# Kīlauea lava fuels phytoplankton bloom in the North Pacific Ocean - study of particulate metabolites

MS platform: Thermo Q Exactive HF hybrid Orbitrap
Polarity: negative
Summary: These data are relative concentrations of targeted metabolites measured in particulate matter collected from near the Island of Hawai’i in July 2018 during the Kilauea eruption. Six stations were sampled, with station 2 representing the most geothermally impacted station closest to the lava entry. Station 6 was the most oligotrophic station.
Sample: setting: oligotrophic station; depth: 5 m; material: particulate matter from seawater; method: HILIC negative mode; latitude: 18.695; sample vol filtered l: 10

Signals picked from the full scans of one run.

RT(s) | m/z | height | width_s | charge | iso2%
462 | 155.001 | 1.9e5 | 11 | - | -
463 | 205.159 | 3.5e5 | 56 | - | -
463 | 168.049 | 2.3e5 | 135 | - | -
463 | 60.974 | 1.1e5 | 6 | - | -
463 | 137.940 | 1.0e5 | 46 | - | -
463 | 265.148 | 8.3e4 | 6 | - | -
464 | 132.983 | 2.5e5 | 25 | - | -
464 | 292.892 | 1.9e5 | 27 | - | -
464 | 267.074 | 1.5e5 | 18 | - | -
464 | 310.902 | 1.3e5 | 44 | - | -
464 | 61.009 | 1.3e5 | 49 | - | -
464 | 171.138 | 9.1e4 | 55 | - | -
465 | 61.998 | 1.5e5 | 14 | - | -
465 | 300.963 | 7.8e4 | 8 | - | -
466 | 272.884 | 1.5e5 | 40 | - | -
466 | 338.910 | 7.8e4 | 10 | - | -
466 | 376.934 | 7.8e4 | 23 | - | -
467 | 60.947 | 2.3e5 | 43 | - | -
468 | 227.760 | 1.5e5 | 31 | - | -
468 | 227.201 | 1.1e5 | 29 | - | -
468 | 154.087 | 8.4e4 | 7 | - | -
469 | 105.935 | 1.1e5 | 29 | - | -
469 | 140.965 | 8.6e4 | 18 | - | -
469 | 134.981 | 7.9e4 | 22 | - | -
469 | 473.283 | 7.8e4 | 8 | - | -
470 | 129.091 | 1.1e5 | 15 | - | -
470 | 108.986 | 9.8e4 | 8 | - | -
471 | 148.961 | 1.3e5 | 44 | - | -
471 | 203.082 | 1.3e5 | 16 | - | -
471 | 127.896 | 8.3e4 | 16 | - | -
472 | 98.024 | 8.3e4 | 12 | - | -
473 | 134.960 | 3.4e5 | 91 | - | -
473 | 125.899 | 2.0e5 | 47 | - | -
474 | 84.008 | 1.0e5 | 33 | - | -
474 | 99.925 | 8.8e4 | 13 | - | -
474 | 199.170 | 8.4e4 | 6 | - | -
474 | 96.969 | 8.3e4 | 20 | - | -
475 | 107.035 | 2.5e5 | 7 | - | -
475 | 109.040 | 1.8e5 | 15 | - | -
475 | 60.957 | 1.6e5 | 6 | - | -
475 | 91.029 | 1.1e5 | 6 | - | -
475 | 311.169 | 9.5e4 | 9 | - | -
475 | 206.101 | 7.9e4 | 9 | - | -
476 | 61.009 | 1.2e5 | 18 | - | -
476 | 286.912 | 1.1e5 | 35 | - | -
477 | 227.761 | 1.4e5 | 19 | - | -
477 | 136.936 | 8.8e4 | 88 | - | -
477 | 136.957 | 6.6e4 | 14 | - | -
478 | 96.984 | 1.6e5 | 28 | - | -
478 | 336.328 | 8.4e4 | 26 | - | -
478 | 192.911 | 7.7e4 | 12 | - | -
480 | 60.967 | 1.5e5 | 23 | - | -
480 | 136.039 | 1.2e5 | 17 | - | -
480 | 174.961 | 6.9e4 | 7 | - | -
482 | 190.974 | 1.1e5 | 23 | - | -
482 | 60.977 | 8.5e4 | 6 | - | -
482 | 192.951 | 6.3e4 | 7 | - | -
483 | 173.957 | 3.4e5 | 121 | - | -
483 | 133.984 | 1.1e5 | 20 | - | -
483 | 117.091 | 7.6e4 | 6 | - | -
483 | 233.924 | 7.0e4 | 14 | - | -
484 | 140.965 | 9.0e4 | 10 | - | -
484 | 311.169 | 8.7e4 | 6 | - | -
485 | 199.170 | 7.7e4 | 11 | - | -
486 | 214.081 | 2.8e5 | 17 | - | -
486 | 152.970 | 9.1e4 | 9 | - | -
486 | 95.975 | 6.9e4 | 7 | - | -
486 | 127.896 | 6.2e4 | 6 | - | -
486 | 60.869 | 3.4e5 | 12 | - | -
486 | 242.103 | 8.8e4 | 7 | - | -
487 | 156.943 | 2.1e5 | 45 | - | -
487 | 265.148 | 8.1e4 | 20 | - | -
488 | 132.983 | 3.1e5 | 24 | - | -
490 | 60.958 | 1.2e5 | 10 | - | -
490 | 134.981 | 1.2e5 | 20 | - | -
490 | 116.949 | 9.0e4 | 16 | - | -
491 | 242.078 | 8.5e4 | 14 | - | -
491 | 283.629 | 8.2e4 | 19 | - | -
492 | 178.036 | 9.0e4 | 13 | - | -
492 | 259.732 | 8.7e4 | 5 | - | -
494 | 117.091 | 6.6e4 | 8 | - | -
495 | 117.040 | 1.3e5 | 55 | - | -
495 | 112.998 | 6.5e4 | 7 | - | -
495 | 117.018 | 5.6e4 | 11 | - | -
496 | 348.870 | 2.8e5 | 6 | - | -
496 | 256.086 | 1.7e5 | 29 | - | -
496 | 206.163 | 6.5e4 | 10 | - | -
497 | 61.002 | 2.2e5 | 10 | - | -
498 | 256.784 | 6.7e4 | 7 | - | -
498 | 98.024 | 6.5e4 | 8 | - | -
499 | 160.097 | 2.6e5 | 13 | - | -
499 | 199.993 | 1.2e5 | 6 | - | -
499 | 258.782 | 9.6e4 | 9 | - | -
499 | 88.003 | 6.5e4 | 8 | - | -
500 | 136.909 | 7.5e4 | 4 | - | -
501 | 107.035 | 2.5e5 | 5 | - | -
501 | 109.040 | 2.1e5 | 7 | - | -
502 | 221.896 | 2.5e5 | 21 | - | -
502 | 190.022 | 9.1e4 | 8 | - | -
503 | 558.764 | 1.2e5 | 5 | - | -
503 | 61.005 | 1.2e5 | 6 | - | -
503 | 60.974 | 1.0e5 | 22 | - | -
504 | 133.015 | 2.5e5 | 11 | - | -
504 | 223.894 | 1.7e5 | 12 | - | -
504 | 415.787 | 9.9e4 | 9 | - | -
505 | 231.966 | 2.2e5 | 9 | - | -
505 | 515.697 | 1.0e5 | 5 | - | -
505 | 198.825 | 8.8e4 | 7 | - | -
506 | 229.968 | 2.0e5 | 11 | - | -
506 | 556.765 | 1.8e5 | 8 | - | -
506 | 218.896 | 1.1e5 | 14 | - | -
507 | 255.882 | 2.5e5 | 27 | - | -
507 | 517.695 | 1.5e5 | 8 | - | -
507 | 413.789 | 1.1e5 | 7 | - | -
507 | 101.023 | 1.1e5 | 17 | - | -
508 | 219.898 | 1.7e5 | 33 | - | -
508 | 540.771 | 1.3e5 | 9 | - | -
508 | 60.974 | 1.3e5 | 5 | - | -
508 | 61.009 | 1.1e5 | 30 | - | -
508 | 542.768 | 9.1e4 | 8 | - | -
508 | 331.862 | 7.0e4 | 16 | - | -
508 | 253.884 | 2.3e5 | 27 | - | -
508 | 176.849 | 1.2e5 | 46 | - | -
509 | 214.081 | 2.4e5 | 24 | - | -
509 | 205.900 | 9.2e4 | 12 | - | -
509 | 368.643 | 6.3e4 | 6 | - | -
510 | 78.738 | 1.2e5 | 19 | - | -
510 | 366.645 | 1.1e5 | 12 | - | -
510 | 154.086 | 1.0e5 | 7 | - | -
510 | 79.098 | 8.8e4 | 16 | - | -
510 | 283.637 | 6.1e4 | 7 | - | -
512 | 60.979 | 1.3e5 | 26 | - | -
512 | 61.010 | 1.1e5 | 19 | - | -
513 | 227.757 | 1.9e5 | 31 | - | -
513 | 60.957 | 1.6e5 | 6 | - | -
513 | 358.856 | 1.6e5 | 22 | - | -
513 | 473.827 | 1.2e5 | 16 | - | -
514 | 124.121 | 1.4e5 | 27 | - | -
514 | 356.858 | 1.1e5 | 16 | - | -
514 | 206.163 | 9.0e4 | 9 | - | -
515 | 292.005 | 3.3e5 | 34 | - | -
516 | 177.869 | 2.1e5 | 29 | - | -
516 | 176.904 | 7.2e4 | 10 | - | -
517 | 78.905 | 1.6e5 | 38 | - | -
517 | 179.867 | 1.0e5 | 17 | - | -
517 | 276.821 | 1.0e5 | 18 | - | -
518 | 256.879 | 1.7e5 | 37 | - | -
518 | 282.712 | 7.8e4 | 13 | - | -
519 | 290.007 | 3.0e5 | 28 | - | -
519 | 80.902 | 1.8e5 | 26 | - | -
519 | 175.871 | 1.2e5 | 25 | - | -
519 | 276.718 | 9.7e4 | 20 | - | -
520 | 226.761 | 3.5e5 | 31 | - | -
520 | 181.842 | 2.1e5 | 46 | - | -
520 | 376.867 | 1.9e5 | 27 | - | -
520 | 374.869 | 1.9e5 | 23 | - | -
521 | 280.714 | 2.7e5 | 27 | - | -
521 | 109.040 | 1.4e5 | 14 | - | -
521 | 136.908 | 1.3e5 | 38 | - | -
521 | 129.091 | 1.2e5 | 9 | - | -
521 | 61.010 | 1.1e5 | 7 | - | -
523 | 128.034 | 3.5e5 | 18 | - | -
523 | 202.820 | 1.7e5 | 30 | - | -
523 | 196.064 | 9.7e4 | 25 | - | -
523 | 171.138 | 8.8e4 | 11 | - | -
525 | 61.027 | 2.2e5 | 59 | - | -
525 | 155.001 | 2.0e5 | 10 | - | -
525 | 308.676 | 1.0e5 | 6 | - | -
525 | 278.716 | 2.3e5 | 33 | - | -
525 | 138.906 | 1.4e5 | 29 | - | -
525 | 60.980 | 1.1e5 | 8 | - | -
526 | 80.929 | 1.9e5 | 33 | - | -
526 | 78.931 | 1.8e5 | 33 | - | -
527 | 299.685 | 3.5e5 | 59 | - | -
527 | 320.729 | 2.1e5 | 20 | - | -
527 | 294.691 | 1.4e5 | 44 | - | -
528 | 179.844 | 2.2e5 | 47 | - | -
528 | 78.966 | 1.3e5 | 9 | - | -
528 | 303.887 | 1.2e5 | 6 | - | -
528 | 282.712 | 9.7e4 | 6 | - | -
528 | 364.647 | 7.3e4 | 13 | - | -
529 | 200.822 | 2.4e5 | 39 | - | -
529 | 80.902 | 1.6e5 | 11 | - | -
530 | 80.729 | 1.6e5 | 34 | - | -
530 | 78.738 | 1.5e5 | 7 | - | -
530 | 179.867 | 1.1e5 | 7 | - | -
530 | 346.709 | 9.5e4 | 6 | - | -
531 | 304.681 | 2.1e5 | 55 | - | -
531 | 260.811 | 1.6e5 | 23 | - | -
531 | 348.706 | 1.5e5 | 11 | - | -
531 | 444.561 | 1.4e5 | 19 | - | -
531 | 61.010 | 8.5e4 | 8 | - | -
531 | 129.091 | 7.4e4 | 44 | - | -
532 | 448.557 | 3.6e5 | 22 | 1 | 64
532 | 446.559 | 2.9e5 | 26 | - | -
532 | 60.957 | 1.5e5 | 11 | - | -
532 | 366.645 | 9.9e4 | 15 | - | -
532 | 89.023 | 9.7e4 | 43 | - | -
532 | 475.825 | 7.5e4 | 9 | - | -
533 | 306.678 | 1.7e5 | 57 | - | -
